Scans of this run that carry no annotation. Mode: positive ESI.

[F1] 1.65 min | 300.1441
93.021 → 74;
97.123 → 121;
168.004 → 78;
181.158 → 109;
210.036 → 104;
219.134 → 50;
224.128 → 149;
237.068 → 61;
242.050 → 357;
256.897 → 54;
259.197 → 56;
282.132 → 574;
283.218 → 1000;
286.002 → 206

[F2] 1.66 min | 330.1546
73.085 → 50;
145.028 → 329;
186.054 → 1000;
189.077 → 42;
237.188 → 51;
255.169 → 91;
258.181 → 200;
270.307 → 62;
272.041 → 63;
288.207 → 61;
293.857 → 45;
295.032 → 77;
311.354 → 102;
313.368 → 118

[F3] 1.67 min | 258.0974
153.144 → 142;
168.089 → 97;
170.199 → 92;
177.035 → 371;
195.150 → 181;
199.998 → 145;
201.214 → 293;
211.998 → 86;
213.076 → 140;
215.889 → 224;
223.091 → 174;
228.106 → 145;
240.131 → 1000;
241.129 → 937

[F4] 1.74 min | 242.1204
81.117 → 149;
112.974 → 107;
128.161 → 161;
165.124 → 93;
167.147 → 264;
169.202 → 94;
182.019 → 1000;
183.198 → 373;
197.195 → 113;
198.924 → 97;
203.931 → 217;
223.258 → 280;
224.085 → 894;
225.232 → 291

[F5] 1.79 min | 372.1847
159.184 → 257;
186.036 → 938;
187.147 → 162;
254.837 → 163;
260.054 → 346;
300.253 → 210;
312.320 → 176;
314.350 → 234;
327.265 → 174;
329.366 → 158;
330.133 → 173;
335.996 → 369;
353.993 → 1000;
355.270 → 611

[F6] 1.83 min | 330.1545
73.043 → 45;
145.174 → 89;
186.043 → 393;
187.018 → 18;
207.116 → 36;
256.304 → 41;
258.071 → 74;
269.124 → 26;
270.207 → 53;
285.108 → 27;
294.076 → 22;
311.227 → 43;
313.255 → 38;
330.150 → 1000

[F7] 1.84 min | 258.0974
102.993 → 156;
106.081 → 295;
109.111 → 225;
158.075 → 105;
185.964 → 324;
198.219 → 278;
200.214 → 122;
212.119 → 134;
213.248 → 171;
215.158 → 140;
216.977 → 139;
226.040 → 183;
240.178 → 1000;
241.218 → 981

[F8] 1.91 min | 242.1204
82.111 → 63;
90.012 → 175;
105.984 → 150;
160.196 → 106;
165.112 → 152;
182.105 → 949;
183.166 → 276;
200.048 → 377;
204.107 → 141;
206.252 → 70;
207.204 → 63;
213.151 → 123;
224.172 → 1000;
225.210 → 170

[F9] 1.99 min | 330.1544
145.115 → 325;
186.081 → 1000;
195.245 → 47;
207.153 → 96;
237.139 → 90;
238.203 → 41;
255.220 → 46;
258.019 → 306;
270.247 → 78;
272.252 → 64;
285.071 → 41;
311.308 → 163;
312.286 → 128;
313.267 → 127

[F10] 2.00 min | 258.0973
109.133 → 198;
173.129 → 179;
175.201 → 85;
183.102 → 245;
186.192 → 293;
197.979 → 388;
198.899 → 142;
199.897 → 151;
201.186 → 301;
209.855 → 70;
228.994 → 122;
239.212 → 175;
240.151 → 874;
241.103 → 1000

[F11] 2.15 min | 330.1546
73.094 → 74;
145.148 → 162;
176.132 → 61;
186.047 → 1000;
201.221 → 56;
207.125 → 75;
224.190 → 59;
258.130 → 141;
270.268 → 80;
272.179 → 91;
288.810 → 57;
311.317 → 255;
312.150 → 396;
313.104 → 122

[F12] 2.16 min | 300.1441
93.042 → 191;
111.027 → 150;
201.872 → 83;
240.301 → 121;
242.089 → 95;
243.067 → 134;
247.927 → 92;
254.290 → 179;
255.241 → 174;
258.242 → 172;
264.081 → 255;
265.202 → 162;
282.315 → 482;
283.208 → 1000

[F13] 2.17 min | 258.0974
112.078 → 108;
138.148 → 110;
183.161 → 133;
184.196 → 135;
186.075 → 141;
198.045 → 276;
199.162 → 94;
201.079 → 75;
213.981 → 80;
215.107 → 104;
230.213 → 355;
239.127 → 125;
240.098 → 1000;
241.193 → 442

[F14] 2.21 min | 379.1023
181.025 → 282;
191.827 → 164;
195.042 → 643;
199.990 → 191;
283.950 → 164;
307.036 → 424;
321.050 → 1000;
360.112 → 291

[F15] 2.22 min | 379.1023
275.162 → 23;
307.121 → 51;
319.209 → 21;
321.074 → 1000;
321.734 → 25;
332.387 → 25;
333.158 → 44;
343.207 → 44;
346.928 → 32;
360.215 → 178;
361.178 → 257;
362.296 → 24;
370.796 → 149

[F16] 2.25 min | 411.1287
127.015 → 321;
164.919 → 71;
179.044 → 41;
197.057 → 136;
226.864 → 43;
227.068 → 1000;
321.699 → 37;
350.819 → 35;
351.031 → 42;
353.077 → 147;
358.239 → 37;
368.228 → 272

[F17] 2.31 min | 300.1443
120.045 → 35;
168.140 → 22;
202.029 → 63;
240.135 → 44;
256.219 → 23;
268.159 → 45;
282.177 → 166;
283.108 → 1000

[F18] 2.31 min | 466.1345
114.066 → 1000;
127.015 → 176;
179.047 → 24;
197.057 → 91;
227.068 → 571;
353.076 → 72

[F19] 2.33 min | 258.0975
104.071 → 395;
126.010 → 220;
197.180 → 55;
198.111 → 124;
199.003 → 62;
211.225 → 54;
212.178 → 47;
213.181 → 93;
215.156 → 86;
226.130 → 61;
230.131 → 161;
239.180 → 88;
240.128 → 1000;
241.135 → 257

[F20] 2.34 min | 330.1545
114.108 → 162;
145.102 → 79;
186.098 → 284;
217.083 → 58;
258.160 → 67;
263.225 → 151;
269.213 → 86;
270.274 → 170;
286.121 → 174;
298.298 → 52;
311.342 → 165;
312.153 → 441;
313.181 → 138;
330.158 → 1000

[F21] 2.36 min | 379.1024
170.929 → 245;
186.042 → 235;
195.041 → 900;
292.326 → 223;
321.048 → 1000

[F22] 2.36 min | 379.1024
147.956 → 22;
213.106 → 24;
235.236 → 20;
249.251 → 26;
275.714 → 24;
291.091 → 32;
307.119 → 78;
310.914 → 38;
320.998 → 1000;
321.743 → 49;
346.851 → 52;
361.281 → 117;
362.242 → 33;
370.803 → 153

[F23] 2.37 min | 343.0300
154.089 → 102;
183.013 → 133;
202.913 → 121;
240.131 → 144;
243.163 → 178;
261.220 → 131;
281.089 → 187;
282.197 → 110;
283.254 → 410;
307.057 → 132;
310.225 → 162;
311.133 → 285;
324.220 → 216;
325.125 → 1000

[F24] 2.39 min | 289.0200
113.011 → 254;
127.027 → 108;
147.081 → 144;
159.092 → 496;
163.014 → 158;
165.105 → 118;
177.018 → 448;
214.258 → 118;
229.186 → 262;
231.105 → 120;
246.165 → 111;
257.046 → 1000;
270.309 → 160;
271.149 → 345

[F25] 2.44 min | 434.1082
114.023 → 583;
187.005 → 21;
268.992 → 281;
269.952 → 406;
316.850 → 27;
321.071 → 1000;
352.043 → 61;
376.340 → 30;
416.178 → 36;
417.194 → 326

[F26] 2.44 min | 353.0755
127.015 → 270;
179.047 → 44;
197.057 → 47;
227.068 → 226;
249.194 → 284;
250.197 → 39;
292.200 → 1000;
293.203 → 149

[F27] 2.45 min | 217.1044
127.049 → 145;
135.071 → 179;
147.145 → 201;
153.992 → 146;
155.025 → 464;
159.189 → 371;
161.179 → 150;
171.083 → 152;
173.113 → 597;
173.832 → 130;
175.155 → 92;
199.143 → 1000;
200.107 → 139;
202.995 → 145

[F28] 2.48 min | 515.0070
104.992 → 344;
186.995 → 1000;
268.998 → 513

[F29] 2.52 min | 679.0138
104.992 → 110;
186.995 → 484;
268.998 → 1000

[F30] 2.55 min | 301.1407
137.038 → 13;
166.083 → 9;
172.094 → 7;
219.097 → 16;
241.080 → 10;
245.078 → 14;
255.113 → 9;
301.143 → 1000

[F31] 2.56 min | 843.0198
514.402 → 29;
515.046 → 246;
596.995 → 72;
677.402 → 22;
678.957 → 1000;
760.955 → 441

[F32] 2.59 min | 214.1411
113.155 → 90;
114.036 → 149;
143.042 → 70;
145.058 → 83;
150.121 → 377;
151.108 → 1000;
164.029 → 81;
171.156 → 146;
177.102 → 85;
182.982 → 78;
186.184 → 130;
195.111 → 158;
196.179 → 420;
197.085 → 140

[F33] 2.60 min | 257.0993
118.112 → 349;
126.989 → 339;
140.053 → 364;
158.964 → 661;
175.105 → 409;
183.171 → 166;
189.079 → 192;
193.090 → 294;
197.138 → 292;
199.225 → 164;
221.160 → 250;
224.947 → 439;
239.086 → 1000;
240.048 → 294

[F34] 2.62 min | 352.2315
249.194 → 152;
292.199 → 545;
352.232 → 1000

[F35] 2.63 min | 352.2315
227.102 → 115;
239.232 → 36;
249.247 → 192;
269.070 → 119;
269.990 → 272;
292.190 → 1000;
293.106 → 74;
309.317 → 38;
320.249 → 25;
321.096 → 34

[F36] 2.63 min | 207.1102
67.001 → 28;
68.971 → 49;
121.114 → 145;
131.143 → 236;
131.997 → 64;
133.171 → 360;
147.074 → 150;
149.114 → 30;
151.135 → 180;
163.942 → 31;
166.165 → 46;
175.164 → 80;
179.191 → 33;
189.115 → 1000

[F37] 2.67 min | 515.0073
104.992 → 319;
186.995 → 1000;
268.998 → 449

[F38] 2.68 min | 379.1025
128.953 → 47;
179.069 → 21;
195.043 → 35;
215.077 → 1000;
276.193 → 43;
291.157 → 40;
297.074 → 88;
318.217 → 28;
319.199 → 124;
321.049 → 60;
321.134 → 34;
330.157 → 168;
331.162 → 66;
361.294 → 22

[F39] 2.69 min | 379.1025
215.031 → 485;
229.083 → 64;
247.047 → 56;
266.125 → 54;
297.004 → 1000;
305.170 → 64;
318.358 → 65;
319.184 → 245;
321.005 → 917;
330.240 → 105;
333.080 → 57;
334.993 → 96;
347.149 → 118;
361.219 → 195

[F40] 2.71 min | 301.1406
146.093 → 14;
157.084 → 6;
174.149 → 8;
219.097 → 7;
245.080 → 11;
301.144 → 1000

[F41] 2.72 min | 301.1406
143.020 → 152;
172.134 → 318;
197.130 → 153;
213.225 → 136;
219.176 → 567;
241.226 → 191;
243.189 → 203;
255.059 → 113;
258.190 → 94;
265.198 → 121;
268.292 → 113;
269.056 → 256;
283.152 → 1000;
284.224 → 336

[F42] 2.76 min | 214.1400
67.968 → 37;
87.111 → 68;
150.088 → 69;
151.110 → 1000;
153.130 → 62;
168.135 → 52;
171.194 → 133;
172.115 → 38;
177.126 → 65;
185.227 → 67;
186.085 → 112;
195.097 → 54;
196.112 → 531;
197.204 → 78

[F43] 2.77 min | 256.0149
137.110 → 208;
173.021 → 112;
181.177 → 160;
195.232 → 446;
196.169 → 210;
197.222 → 120;
209.176 → 108;
213.170 → 872;
219.988 → 198;
223.182 → 182;
224.163 → 199;
237.145 → 808;
238.173 → 1000;
239.229 → 914

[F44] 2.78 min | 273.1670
124.133 → 117;
133.130 → 181;
186.095 → 234;
191.148 → 154;
201.230 → 142;
209.156 → 129;
213.135 → 154;
215.202 → 188;
227.226 → 268;
237.245 → 133;
241.166 → 168;
245.155 → 367;
254.246 → 128;
255.210 → 1000

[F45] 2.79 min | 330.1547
137.109 → 241;
145.164 → 402;
183.112 → 294;
186.069 → 1000;
229.201 → 253;
255.131 → 369;
256.299 → 200;
258.086 → 201;
270.208 → 342;
295.101 → 195;
298.228 → 165;
311.215 → 207;
312.243 → 907;
313.215 → 691

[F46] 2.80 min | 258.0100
257.019 → 143;
257.100 → 210;
257.142 → 8;
257.943 → 5;
257.955 → 6;
257.968 → 6;
258.012 → 1000;
258.055 → 7;
258.068 → 8;
258.099 → 300;
258.145 → 16;
258.182 → 10

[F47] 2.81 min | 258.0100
133.031 → 85;
157.162 → 130;
159.159 → 331;
160.186 → 341;
193.114 → 62;
197.180 → 136;
198.254 → 200;
213.008 → 102;
215.202 → 81;
222.093 → 73;
225.280 → 172;
239.142 → 158;
240.225 → 612;
241.130 → 1000

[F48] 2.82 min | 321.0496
113.000 → 32;
127.015 → 349;
147.080 → 44;
159.080 → 57;
165.031 → 142;
179.047 → 35;
195.042 → 1000;
321.050 → 242

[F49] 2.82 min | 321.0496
127.020 → 1000;
133.159 → 29;
141.138 → 21;
147.100 → 120;
159.025 → 314;
165.020 → 27;
177.097 → 53;
195.036 → 857;
261.207 → 33;
275.087 → 79;
277.089 → 21;
289.156 → 32;
302.157 → 58;
303.171 → 230

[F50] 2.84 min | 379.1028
98.939 → 86;
108.941 → 83;
114.066 → 116;
124.071 → 99;
162.965 → 91;
191.041 → 125;
207.010 → 90;
241.833 → 84;
259.048 → 105;
289.221 → 103;
297.075 → 367;
319.200 → 278;
330.157 → 1000;
331.162 → 492

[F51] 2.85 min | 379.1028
179.106 → 230;
239.163 → 214;
241.074 → 180;
261.105 → 168;
297.100 → 440;
319.169 → 670;
320.914 → 663;
333.255 → 236;
335.277 → 165;
343.221 → 222;
346.348 → 189;
347.155 → 449;
361.271 → 1000;
362.270 → 436

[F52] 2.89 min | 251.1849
59.080 → 391;
99.050 → 42;
115.115 → 46;
117.057 → 1000;
123.156 → 24;
130.141 → 37;
135.064 → 125;
175.113 → 821;
181.111 → 178;
191.160 → 42;
193.119 → 157;
209.142 → 40;
215.172 → 55;
233.134 → 471

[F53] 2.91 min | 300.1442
146.152 → 171;
182.182 → 51;
186.010 → 64;
224.976 → 60;
226.100 → 84;
227.112 → 50;
254.092 → 77;
264.211 → 213;
265.050 → 53;
268.194 → 214;
272.249 → 77;
282.123 → 540;
283.217 → 1000;
300.141 → 967

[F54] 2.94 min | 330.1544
145.095 → 235;
186.014 → 1000;
229.139 → 265;
255.162 → 113;
258.165 → 178;
270.171 → 251;
271.114 → 102;
272.202 → 159;
286.212 → 110;
295.214 → 228;
298.269 → 257;
311.320 → 335;
312.219 → 775;
313.140 → 775

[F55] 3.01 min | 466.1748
337.024 → 203;
393.086 → 1000;
449.146 → 73;
466.181 → 48

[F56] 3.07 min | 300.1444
146.132 → 167;
168.113 → 518;
189.026 → 135;
210.063 → 179;
219.208 → 137;
232.128 → 114;
240.212 → 143;
242.153 → 157;
250.974 → 124;
254.231 → 205;
267.994 → 247;
272.219 → 350;
282.168 → 1000;
283.234 → 854

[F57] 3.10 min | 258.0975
157.202 → 60;
160.138 → 93;
165.025 → 87;
168.101 → 83;
183.230 → 72;
186.026 → 195;
193.248 → 59;
197.167 → 64;
198.132 → 88;
226.184 → 256;
230.201 → 62;
239.109 → 235;
240.206 → 1000;
241.128 → 526

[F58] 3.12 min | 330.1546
145.171 → 230;
186.002 → 1000;
237.287 → 130;
238.236 → 108;
258.022 → 208;
267.103 → 99;
270.252 → 347;
272.176 → 121;
272.992 → 115;
295.182 → 155;
298.141 → 165;
311.200 → 399;
312.182 → 641;
313.214 → 613

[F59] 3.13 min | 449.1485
260.992 → 110;
337.024 → 583;
393.086 → 1000;
449.146 → 129

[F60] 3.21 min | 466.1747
337.023 → 201;
393.086 → 1000;
449.147 → 91

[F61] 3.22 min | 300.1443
145.140 → 179;
146.171 → 315;
168.080 → 142;
183.163 → 204;
239.170 → 103;
242.282 → 173;
256.134 → 108;
258.284 → 138;
264.210 → 107;
268.236 → 156;
271.036 → 110;
272.263 → 220;
282.250 → 997;
283.169 → 1000

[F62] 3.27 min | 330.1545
145.120 → 435;
186.019 → 1000;
256.271 → 211;
258.169 → 184;
262.152 → 93;
268.238 → 109;
269.173 → 136;
270.165 → 425;
272.196 → 120;
288.039 → 101;
295.301 → 148;
311.197 → 412;
312.260 → 973;
313.158 → 323

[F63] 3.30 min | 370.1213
150.033 → 24;
156.039 → 86;
157.104 → 27;
202.147 → 27;
294.029 → 118;
311.250 → 152;
312.345 → 52;
322.110 → 1000;
338.053 → 365;
352.260 → 41

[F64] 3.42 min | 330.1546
145.143 → 161;
186.033 → 1000;
207.057 → 144;
255.180 → 139;
258.212 → 441;
268.229 → 168;
270.209 → 470;
271.284 → 152;
272.302 → 167;
294.017 → 141;
295.089 → 164;
311.206 → 353;
312.198 → 798;
313.086 → 623

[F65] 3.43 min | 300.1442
98.939 → 48;
172.018 → 63;
225.233 → 46;
232.126 → 97;
240.256 → 112;
242.135 → 78;
255.127 → 72;
256.298 → 48;
264.177 → 135;
268.150 → 244;
281.196 → 114;
282.276 → 570;
283.195 → 668;
300.141 → 1000

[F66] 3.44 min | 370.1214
167.133 → 235;
279.247 → 236;
293.983 → 93;
310.312 → 243;
311.202 → 123;
312.274 → 148;
322.149 → 716;
323.279 → 135;
325.245 → 111;
334.188 → 294;
335.306 → 162;
338.062 → 192;
352.227 → 1000;
353.258 → 569

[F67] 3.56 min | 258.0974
103.101 → 24;
117.149 → 26;
173.025 → 21;
198.186 → 25;
199.139 → 21;
214.032 → 27;
226.111 → 1000;
230.201 → 28;
239.159 → 73;
240.087 → 175;
241.111 → 202

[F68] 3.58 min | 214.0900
87.077 → 31;
97.014 → 29;
111.967 → 26;
141.133 → 67;
155.059 → 21;
156.967 → 78;
158.008 → 1000;
178.006 → 21;
181.128 → 21;
195.115 → 36;
196.249 → 155;
197.107 → 244

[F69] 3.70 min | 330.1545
186.020 → 309;
187.177 → 32;
238.141 → 57;
254.071 → 30;
256.237 → 51;
258.120 → 47;
268.104 → 32;
270.160 → 101;
286.088 → 31;
293.982 → 39;
311.344 → 118;
312.205 → 144;
313.135 → 127;
330.153 → 1000

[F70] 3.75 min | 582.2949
147.024 → 75;
156.827 → 77;
171.137 → 89;
177.883 → 77;
195.042 → 200;
282.770 → 76;
321.653 → 100;
419.991 → 90;
439.128 → 527;
495.189 → 1000;
549.732 → 90;
565.834 → 85

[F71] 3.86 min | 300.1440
106.132 → 149;
160.207 → 97;
172.169 → 318;
213.115 → 159;
225.085 → 200;
240.087 → 101;
254.228 → 328;
256.150 → 131;
258.053 → 158;
264.267 → 162;
269.073 → 143;
270.227 → 147;
282.230 → 550;
283.189 → 1000

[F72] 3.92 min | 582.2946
495.143 → 1000;
497.118 → 25;
523.111 → 36;
546.196 → 35;
564.143 → 102;
565.307 → 78

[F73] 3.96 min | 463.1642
147.117 → 26;
177.031 → 24;
275.008 → 190;
351.039 → 338;
407.102 → 1000;
463.164 → 325

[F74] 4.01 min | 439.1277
127.015 → 82;
165.031 → 105;
175.015 → 34;
179.047 → 71;
189.031 → 55;
195.042 → 838;
209.057 → 45;
227.047 → 82;
245.094 → 44;
257.057 → 36;
283.109 → 104;
313.120 → 1000;
383.066 → 63;
439.128 → 718

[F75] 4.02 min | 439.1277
165.076 → 29;
195.026 → 701;
259.191 → 20;
283.058 → 81;
313.111 → 1000;
383.052 → 339;
421.385 → 37

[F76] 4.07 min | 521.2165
123.057 → 240;
211.151 → 489;
237.285 → 538;
285.299 → 217;
303.201 → 192;
333.076 → 159;
401.221 → 185;
461.175 → 302;
463.263 → 490;
485.082 → 615;
503.256 → 1000;
504.325 → 868;
512.218 → 218;
512.832 → 181

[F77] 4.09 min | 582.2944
494.351 → 31;
495.157 → 1000;
524.429 → 24;
525.126 → 25;
564.080 → 63;
565.168 → 154

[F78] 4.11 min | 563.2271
165.031 → 36;
195.042 → 436;
245.094 → 31;
313.119 → 69;
369.182 → 170;
383.065 → 31;
439.128 → 828;
495.191 → 1000

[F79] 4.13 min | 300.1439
197.199 → 132;
198.250 → 176;
212.193 → 110;
225.267 → 202;
240.269 → 132;
254.238 → 106;
255.124 → 103;
257.986 → 215;
259.154 → 149;
268.296 → 172;
272.180 → 256;
281.266 → 127;
282.190 → 987;
283.161 → 1000

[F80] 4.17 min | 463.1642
147.117 → 23;
177.031 → 22;
275.008 → 174;
351.040 → 327;
407.102 → 1000;
463.164 → 258

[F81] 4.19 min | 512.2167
112.016 → 346;
164.047 → 53;
182.058 → 139;
189.031 → 96;
195.042 → 235;
212.068 → 1000;
241.063 → 151;
245.094 → 320;
283.013 → 56;
339.077 → 83;
354.419 → 30;
401.208 → 817;
439.129 → 132;
495.191 → 110

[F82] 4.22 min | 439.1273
165.076 → 27;
179.110 → 26;
195.019 → 665;
209.071 → 20;
283.119 → 87;
313.086 → 1000;
313.779 → 27;
383.020 → 351

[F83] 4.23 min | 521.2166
123.103 → 109;
209.254 → 180;
237.299 → 248;
285.148 → 140;
377.180 → 149;
401.060 → 165;
412.934 → 220;
461.280 → 177;
478.341 → 125;
485.378 → 301;
486.314 → 117;
491.124 → 273;
503.403 → 472;
504.287 → 1000

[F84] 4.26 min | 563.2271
165.031 → 37;
195.042 → 458;
245.093 → 32;
313.120 → 57;
369.183 → 166;
383.066 → 32;
439.128 → 831;
495.191 → 1000

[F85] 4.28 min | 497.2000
181.026 → 242;
195.042 → 697;
196.045 → 337;
197.046 → 263;
313.120 → 170;
314.123 → 298;
315.126 → 195;
369.182 → 198;
370.186 → 533;
371.188 → 489;
439.128 → 152;
440.132 → 820;
441.133 → 1000;
497.196 → 813

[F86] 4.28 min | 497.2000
195.037 → 37;
369.209 → 25;
370.220 → 107;
371.190 → 58;
439.316 → 250;
440.202 → 1000;
441.079 → 791

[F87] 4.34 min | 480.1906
149.036 → 43;
179.047 → 1000;
180.041 → 228;
180.053 → 98;
245.093 → 22;
275.008 → 34;
313.119 → 20;
351.040 → 51;
369.182 → 67;
407.102 → 372;
423.133 → 156;
424.131 → 154;
463.164 → 545;
480.195 → 214

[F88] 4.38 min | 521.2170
227.062 → 176;
343.235 → 226;
353.879 → 217;
451.320 → 141;
453.424 → 136;
458.284 → 262;
464.207 → 170;
465.180 → 317;
489.295 → 191;
497.368 → 109;
503.656 → 1000;
504.604 → 283;
507.859 → 218;
512.323 → 258

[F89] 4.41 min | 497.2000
181.026 → 248;
195.042 → 689;
196.045 → 332;
197.046 → 222;
313.120 → 177;
314.123 → 309;
315.126 → 199;
369.182 → 195;
370.186 → 544;
371.188 → 499;
439.128 → 154;
440.132 → 834;
441.133 → 1000;
497.197 → 775

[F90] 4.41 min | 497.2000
195.053 → 37;
369.198 → 34;
370.182 → 98;
371.151 → 71;
439.172 → 196;
440.172 → 955;
441.070 → 1000;
441.692 → 26

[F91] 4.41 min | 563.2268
165.031 → 31;
195.042 → 469;
245.093 → 32;
313.120 → 53;
369.182 → 156;
383.066 → 24;
439.128 → 866;
495.191 → 1000

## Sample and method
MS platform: LTQ Velos ETD
Preparation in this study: Modified Folch (MPLEx) extraction of 200 µL CSF; lipids reconstituted in methanol, CSH C18 UPLC, Velos-ETD Orbitrap, positive mode, HCD and CID fragmentation.
Method: lipidomics LC-MS/MS positive mode
Run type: pooled QC
Study: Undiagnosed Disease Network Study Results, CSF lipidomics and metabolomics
